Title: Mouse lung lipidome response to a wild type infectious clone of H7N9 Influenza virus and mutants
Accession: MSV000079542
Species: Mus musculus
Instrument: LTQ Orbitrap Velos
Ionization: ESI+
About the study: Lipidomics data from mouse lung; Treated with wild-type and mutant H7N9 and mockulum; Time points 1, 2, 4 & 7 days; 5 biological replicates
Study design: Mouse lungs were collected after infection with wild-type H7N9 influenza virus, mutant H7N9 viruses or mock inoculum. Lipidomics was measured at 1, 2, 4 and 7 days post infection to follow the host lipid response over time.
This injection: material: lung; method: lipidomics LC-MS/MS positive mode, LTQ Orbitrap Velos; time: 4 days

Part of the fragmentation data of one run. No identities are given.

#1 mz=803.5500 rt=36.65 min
strong (>30%): 184.0721 219.1730
medium (5-30%): 220.1762 185.0767 221.1790
weak (<5%): 576.2914 645.2468

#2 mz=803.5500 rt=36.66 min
strong (>30%): 219.0922 220.1012 786.6135
medium (5-30%): 785.7557 221.0918 730.4655 203.0401 204.0576 784.5421
weak (<5%): 729.5917 562.1993 618.2517

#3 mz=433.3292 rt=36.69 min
strong (>30%): 275.1331 289.1321 141.1017 127.0558
medium (5-30%): 148.9928 307.1715 99.1087 293.1624
weak (<5%): 320.9771

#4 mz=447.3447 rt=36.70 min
strong (>30%): 307.1134 289.0363 141.0779
medium (5-30%): 85.0944 431.0702 166.9587 148.9793

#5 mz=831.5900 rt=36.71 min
strong (>30%): 219.1087 220.0834
medium (5-30%): 637.4432 813.6633 221.0983 203.1204 646.7196 786.3607 283.0313
weak (<5%): 812.9889 204.2226 561.3367

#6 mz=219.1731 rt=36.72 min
strong (>30%): 203.2036 178.0370 201.1942
medium (5-30%): 162.1112 177.1588 202.0024 113.0558 106.9994 159.1999 119.1097 135.0922 173.1949
weak (<5%): 187.9679

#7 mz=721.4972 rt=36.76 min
strong (>30%): 622.4995 549.6218 184.0880 703.6261
medium (5-30%): 623.5070 578.6055 185.1629 595.5690 704.7128 687.6115 661.5643 621.3771 677.5984 663.5319 433.4240 219.8349 560.5483 592.4954 547.6422 437.3856 530.6775 517.7815

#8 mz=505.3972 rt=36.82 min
strong (>30%): 487.4510
medium (5-30%): 460.4621 488.3056 445.3000 447.3112 442.3936 459.8011 489.1038 283.1845 469.5257 417.2135 400.3473 416.4303 282.1069 297.1646 281.2294 431.2681 375.2805 426.4569
weak (<5%): 195.0440 372.2245 446.4154

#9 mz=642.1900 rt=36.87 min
strong (>30%): 299.1123 281.0483 624.4335 597.3051 596.6350 297.1253 283.0787 355.1672 593.1454 301.1089 371.1655 579.5341 623.4955 625.4062 357.0375
medium (5-30%): 282.0874 298.0610 195.0637 595.6553 560.6886 578.4321 607.2365

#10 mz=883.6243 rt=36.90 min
strong (>30%): 283.0177
medium (5-30%): 100.1117 284.0212 285.0219 623.4914 313.2725 601.5112 367.2611 311.2364
weak (<5%): 265.0054 314.2771 446.1568

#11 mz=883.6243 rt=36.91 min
strong (>30%): 623.5389
medium (5-30%): 622.5360 282.9331 621.4703 865.5563 367.2992 284.0031 313.3250
weak (<5%): 601.5901 285.0195 641.7002

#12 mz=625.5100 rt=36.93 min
strong (>30%): 339.2764 313.2591 314.2524
medium (5-30%): 368.2588 239.1950 315.2720 173.0769 159.0336 171.0530 201.1010 199.1010 157.0074 143.0554 169.0104 312.1989 185.0317 145.0646 369.2624 269.1431 213.0933 367.2778 183.0277

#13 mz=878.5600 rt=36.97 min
strong (>30%): 860.6863 693.7074 861.6171 791.6632 286.9673 833.6541 842.6896
medium (5-30%): 804.6326 679.5881 577.3655 818.4194 859.6969 692.9840 844.7167 503.5235 650.6316 599.4464 605.4994 633.5931 815.8604 659.5066 756.7910

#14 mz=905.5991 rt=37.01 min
strong (>30%): 600.5939
medium (5-30%): 599.5927 645.5752

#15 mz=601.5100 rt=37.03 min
strong (>30%): 314.2687 315.2451 313.2588
medium (5-30%): 583.3918 270.2279
weak (<5%): 269.1863

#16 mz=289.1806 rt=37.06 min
strong (>30%): 271.1223 106.1006 272.2326
medium (5-30%): 229.1133 177.2187 107.0548 247.0735 243.1338 245.1309 205.2504 244.1720 88.1211 253.2897 203.1482 97.0362 123.0892 189.2409 248.0590 149.0681 161.0946 187.1744
weak (<5%): 165.0861

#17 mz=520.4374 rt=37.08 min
strong (>30%): 475.2872 502.4966 503.3281
medium (5-30%): 457.3013 447.4112 462.4815 423.3407 460.3407 430.1421 123.0744 504.2353 390.3302 439.2903 419.2619 484.4609 461.3606 485.3387 205.2390 433.3805 443.3314 243.0997 359.3083

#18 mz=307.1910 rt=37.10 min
strong (>30%): 148.9858 167.0241 289.1561
medium (5-30%): 141.1132 247.1660 290.2116

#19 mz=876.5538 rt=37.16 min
strong (>30%): 691.7174 616.6045 632.6171 831.8413 631.7115 603.6407 858.7017 778.6904 623.5665 840.6235 601.7177 530.5410 577.5613 605.6591 789.5172
medium (5-30%): 765.4945 846.6442 615.6259 348.3654 716.6283 619.7207 775.4766

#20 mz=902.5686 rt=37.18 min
strong (>30%): 286.9696
medium (5-30%): 456.3544 455.3356 842.6080 884.7990 469.4061 470.5154 603.6559 642.6879 717.5671 647.3688 815.6855 322.3124 846.6123 883.9946 844.8306
weak (<5%): 641.8771 804.7515 885.6597 727.2784 599.6785

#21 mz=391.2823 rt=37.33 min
strong (>30%): 148.9497 279.1144 113.0491
medium (5-30%): 166.9506 261.0413 373.3931

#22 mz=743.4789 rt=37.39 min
strong (>30%): 571.5164 194.9344 549.5384
medium (5-30%): 589.5845
weak (<5%): 487.2290

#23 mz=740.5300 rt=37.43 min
strong (>30%): 523.4429 599.6324 722.5504
medium (5-30%): 695.5598 677.5393 642.5985 659.3035 723.6257 681.6718 518.8134 696.3893 682.6353 610.4789 467.4016 384.3997 652.6514 533.5597 402.3424 694.6252
weak (<5%): 666.6354 600.6375 705.6266

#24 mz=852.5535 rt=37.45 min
strong (>30%): 794.6044 834.6440 667.6881
medium (5-30%): 793.6357 549.5873 767.6422 792.5305 765.5619 624.7953 771.7908 579.5474 820.6440 835.5851 599.5847 711.6973 578.7087
weak (<5%): 807.0898

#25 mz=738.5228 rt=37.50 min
strong (>30%): 602.6273 375.2520 721.6890 693.4449 473.4357 675.8231 606.5815 703.6527 361.4273 720.7489 566.8041 597.6217 456.3387 528.4702 303.3273 587.5898 321.2804 553.6160 264.2570
medium (5-30%): 210.9885 662.6018 678.7042

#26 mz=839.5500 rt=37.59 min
strong (>30%): 654.6241
medium (5-30%): 653.5565
weak (<5%): 821.6631 652.6286

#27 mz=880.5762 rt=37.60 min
strong (>30%): 575.5010 286.9887
medium (5-30%): 793.4654 184.0726 287.9886 95.0853 403.3851 195.7685 159.8065 432.0584 193.1310 852.9449 310.2206

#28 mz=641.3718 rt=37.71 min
strong (>30%): 194.9618
medium (5-30%): 623.5170 624.4907 622.6772
weak (<5%): 578.4975 596.3647

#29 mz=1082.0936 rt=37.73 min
strong (>30%): 1065.0095 601.0958
medium (5-30%): 573.1863 1063.6481

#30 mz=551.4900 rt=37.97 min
strong (>30%): 237.1632 238.1512 533.7711 239.1616 240.1714 220.1525 314.2458 219.1349
medium (5-30%): 313.3281 123.0529 221.1190 135.0466 241.1981 137.0501 315.3543 149.1448 222.2420 121.1479 136.0802 150.1132 122.0414 294.2587

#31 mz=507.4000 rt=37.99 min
strong (>30%): 489.4561 462.4463 448.4516
medium (5-30%): 447.3697 490.4038 155.1401 308.2701 253.0056 449.3028 444.3498 471.5187 477.3248 225.0304 194.9805 156.1722 377.3044 290.1273
weak (<5%): 123.0642 463.4248

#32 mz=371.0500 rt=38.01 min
strong (>30%): 355.0604 328.9930 259.1191
medium (5-30%): 353.0388 194.9727 241.0633 147.0602 129.0526 294.9783 310.9900 268.7611
weak (<5%): 283.0452

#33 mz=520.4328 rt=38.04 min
strong (>30%): 475.4222 502.3879 503.3894 501.6625
medium (5-30%): 461.4594 460.2101 447.4564 446.5217 235.1116 457.3535 135.1656 252.2714 281.2721 504.2280 368.3394 209.1068 439.3047 390.3102 462.4933 262.2809 122.9964 488.5116

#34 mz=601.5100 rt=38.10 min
strong (>30%): 314.2548 313.2521 315.2686
medium (5-30%): 319.2568 265.1630 270.1511 263.1980 583.4387
weak (<5%): 203.1066 271.2502

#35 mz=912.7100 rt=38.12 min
strong (>30%): 649.5753
medium (5-30%): 652.6505 894.6998 727.6534 849.6316 912.7205 852.6837 653.6101 876.7131 814.1730
weak (<5%): 766.6544 895.4967 497.3333 528.4067

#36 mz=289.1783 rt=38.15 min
strong (>30%): 271.1409 272.1914 106.1005 244.2705
medium (5-30%): 247.0802 245.1664 205.1528 243.1048 101.1013 253.2051 215.1864 261.2961 217.2744 231.1421 219.1802 177.1867 229.0056 179.1403 230.0179 107.0560 125.1367 175.0445

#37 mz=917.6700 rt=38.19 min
strong (>30%): 470.3397 469.3716 471.3286

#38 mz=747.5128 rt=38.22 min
strong (>30%): 575.6216 729.6272 184.1531
medium (5-30%): 469.4771 730.5635 185.1161 606.6345 711.7855 631.5197
weak (<5%): 562.5469 491.2927 649.7904 687.5820 659.7480 467.3382

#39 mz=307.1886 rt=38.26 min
strong (>30%): 148.9569 166.9288
medium (5-30%): 289.0722 141.0558 85.0987 99.0772

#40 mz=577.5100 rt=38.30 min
strong (>30%): 320.2454 264.1986 263.1998 240.2393 239.1543 319.2330 321.2502 265.2102
medium (5-30%): 503.4957 502.6033 241.2515 163.0554 135.0855 246.1668 245.1985 161.1243 177.1060 238.1591 175.1005 176.1537 237.1161 149.0479

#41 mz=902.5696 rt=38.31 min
strong (>30%): 884.5594 469.3493 623.5916 470.4439 599.6464 717.5630 455.3116 287.0699 456.3770 842.6764 844.6715
medium (5-30%): 817.6344 603.6886 625.6743 886.0652 843.9456 471.2408 639.7466 815.7539 305.0293 601.6727 642.8278

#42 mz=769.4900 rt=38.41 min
strong (>30%): 597.5557 194.9494 575.5858
medium (5-30%): 615.5688

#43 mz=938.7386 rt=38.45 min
strong (>30%): 920.7134 921.6016 857.7681
medium (5-30%): 744.0848 906.4526 894.5876 904.0133 809.4227 463.4506 719.5455 856.2274 878.8777 363.9567 764.6914 401.3568 880.6270 792.9507 487.2641 811.9202 476.1560 728.3889 460.3953

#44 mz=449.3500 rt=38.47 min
strong (>30%): 290.1999 141.1213 291.1836 142.1068 309.1973 308.2594 313.3144
medium (5-30%): 289.2088 143.1670 100.0918 307.2611 431.4614

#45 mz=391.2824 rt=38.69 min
strong (>30%): 279.0952 148.9524
medium (5-30%): 113.0483 261.0099 166.9450 373.2463

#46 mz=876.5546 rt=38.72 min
strong (>30%): 791.4762 184.0721
medium (5-30%): 198.9726 575.5027 226.0015 381.1036 652.0712 862.2084 634.5710 662.7152 177.9698 589.4997 154.0130 124.1042

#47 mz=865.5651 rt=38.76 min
strong (>30%): 847.6604 680.5963 865.5742
medium (5-30%): 577.6725 817.5258 791.5646 802.4069 806.5911 819.5460 807.5846 777.5953 592.6445 805.8131 764.5667 848.7372 591.6941 455.2010 711.5426 809.5271 780.5809 827.5182 673.5872

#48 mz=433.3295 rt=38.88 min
strong (>30%): 275.0317 289.0874 141.0287 127.0238 148.9368
medium (5-30%): 85.0879 293.0889 320.8846 307.2274 322.9000 99.0745 415.4121

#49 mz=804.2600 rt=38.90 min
strong (>30%): 503.0890 429.0849 371.0782 741.1233 281.0181 445.1224 355.0377 619.6072 785.6444
medium (5-30%): 519.2004 523.1935 340.9767 419.3346 524.2654 297.0112 786.6801 418.3598 184.0585 386.2878 267.0157 385.3293 389.1730

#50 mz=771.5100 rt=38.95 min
strong (>30%): 599.5487
medium (5-30%): 577.5504 194.8909 598.5759 753.4808 597.6389 459.2757 600.5510 195.9511 433.3088 576.6871

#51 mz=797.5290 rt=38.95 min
strong (>30%): 184.0722
medium (5-30%): 369.2769 625.5144 313.2713 313.2513 185.0760
weak (<5%): 387.2875

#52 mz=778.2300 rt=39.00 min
strong (>30%): 743.0760 505.1478
medium (5-30%): 431.1866 281.0405 504.1789 503.1156 371.0801 373.0753 447.2622 355.1764 429.1731 357.0700 184.0787 521.2605 297.1226 283.0806 391.1497 356.1390 372.1638 282.0986 445.1827
weak (<5%): 446.2361

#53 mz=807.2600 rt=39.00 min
strong (>30%): 744.3461 506.1734 505.2068 184.0775 372.1012 283.1016 504.2276 431.1779 432.1778 751.5687 371.0527 447.2184 430.2028 448.2512 373.0562
medium (5-30%): 282.0562 665.6216 356.1649 357.1436 743.5171 374.2369 503.1499

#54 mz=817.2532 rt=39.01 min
strong (>30%): 601.6016 600.5983 633.5641 645.5461
medium (5-30%): 599.6085 800.5547 183.9980 799.6387 646.6152 632.5851 663.6240 619.6670
weak (<5%): 758.3773 631.6887 664.6007

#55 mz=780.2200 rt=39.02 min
strong (>30%): 745.1445 184.0282
medium (5-30%): 507.1875 506.1179 431.1197 505.1638 373.1230 447.1238 283.0181 761.7607 432.1059 374.0210 357.1665 762.6647 593.5745 639.6451 622.5212 375.2254 281.0930 371.2189 449.2600 299.1901

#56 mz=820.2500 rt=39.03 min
strong (>30%): 195.0016 184.0721 222.0125
medium (5-30%): 120.9657 625.5148 621.4825 647.4970
weak (<5%): 626.5183

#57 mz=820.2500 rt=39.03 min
strong (>30%): 647.5682 648.5898
medium (5-30%): 575.6361 625.5828 576.6147 719.5947 221.9884 602.6677 621.5873 184.0891 195.0241 626.6473 802.7136 665.6266 599.6361

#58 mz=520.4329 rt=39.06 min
strong (>30%): 502.5544 475.3683 457.3748 447.3840 503.4519 504.2388
medium (5-30%): 462.0092 474.3780 137.1396 444.6772 282.2158 264.2962 155.1496 390.2561 419.3994 490.4753 421.3580 330.2356 271.2019 439.3459 367.1743 320.2774

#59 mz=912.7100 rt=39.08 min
strong (>30%): 894.7065 649.5677 652.5697 895.7075 782.3469 792.6641 825.7488 603.6071
medium (5-30%): 727.4731 627.5765 526.4567 581.6942 854.5902 852.5784 615.4310 876.8156 750.5626 864.4668 684.7699 813.7264 877.7009 608.3710

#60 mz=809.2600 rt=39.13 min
strong (>30%): 623.5771 624.5817 746.2548 184.0065 508.1371 506.1493 745.4288 507.0910
medium (5-30%): 637.4884 432.1256 431.1082 505.2033 373.0375 448.1339 790.6200 282.9679 791.6382 374.1411 752.4977 591.6666 372.1228 281.0123

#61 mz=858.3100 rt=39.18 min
strong (>30%): 673.5929
medium (5-30%): 283.0450 771.6971 840.7408 770.8838 597.6418 839.7429 598.5891 615.7202 600.5200 575.6448 826.7458 184.0110 651.7754 672.9818 716.5835 685.3354 208.0412 576.8245 798.1364 825.7025 601.6525

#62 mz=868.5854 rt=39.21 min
strong (>30%): 575.5652 683.7299
medium (5-30%): 850.6600 387.3066 808.6652 624.5956 787.7371 651.6519 781.6024 563.7952
weak (<5%): 810.7344 851.7850 823.7886

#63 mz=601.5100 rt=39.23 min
strong (>30%): 314.2413 313.2445 315.2164 265.1870 319.2446 263.2212 345.2338 527.4838
medium (5-30%): 321.2527 163.0303 239.2608 583.6163 175.0898 177.0985 247.2403 135.0645 149.0559 289.2599 271.1872 270.1802 203.1965 189.0900
